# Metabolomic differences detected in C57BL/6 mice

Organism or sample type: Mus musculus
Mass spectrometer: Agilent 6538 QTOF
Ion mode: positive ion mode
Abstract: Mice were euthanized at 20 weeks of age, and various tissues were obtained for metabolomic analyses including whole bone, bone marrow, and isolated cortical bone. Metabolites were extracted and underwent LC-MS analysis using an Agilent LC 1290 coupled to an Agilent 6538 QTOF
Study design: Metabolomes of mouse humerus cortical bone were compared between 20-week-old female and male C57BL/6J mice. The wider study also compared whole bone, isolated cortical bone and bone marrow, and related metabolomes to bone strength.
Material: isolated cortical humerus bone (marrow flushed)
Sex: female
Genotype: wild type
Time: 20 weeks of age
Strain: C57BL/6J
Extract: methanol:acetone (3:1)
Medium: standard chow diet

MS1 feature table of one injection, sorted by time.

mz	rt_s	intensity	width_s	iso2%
444.793	236	1.6e3	10	-
234.193	236	1.5e3	8	-
1046.640	236	1.4e3	11	-
1104.605	236	1.4e3	8	-
510.784	236	1.3e3	10	-
410.854	238	4.5e3	40	-
617.858	238	4.0e3	11	-
352.890	238	3.9e3	12	-
562.797	238	2.9e3	40	-
756.731	238	2.8e3	14	-
658.398	238	2.6e3	14	-
606.783	238	2.3e3	16	-
538.794	238	2.1e3	33	-
358.841	238	2.1e3	10	-
874.644	238	2.1e3	15	-
952.661	238	2.0e3	16	-
706.718	238	1.9e3	11	-
958.607	238	1.8e3	14	-
798.713	238	1.8e3	14	-
1036.627	238	1.7e3	14	-
580.767	238	1.6e3	8	-
1146.595	238	1.6e3	7	-
1044.573	238	1.5e3	14	-
1072.664	238	1.4e3	8	-
704.723	238	1.4e3	14	-
1062.626	238	1.3e3	10	-
1042.571	238	1.2e3	12	-
653.330	239	4.5e3	10	-
428.817	239	2.9e3	16	-
630.789	239	2.8e3	12	-
690.741	239	2.5e3	23	-
700.768	239	2.4e3	23	-
564.795	239	2.4e3	19	-
884.671	239	2.4e3	15	-
740.754	239	2.3e3	14	-
858.670	239	2.2e3	18	-
910.681	239	2.1e3	29	-
892.700	239	2.1e3	34	-
596.750	239	2.1e3	5	-
866.700	239	2.0e3	16	-
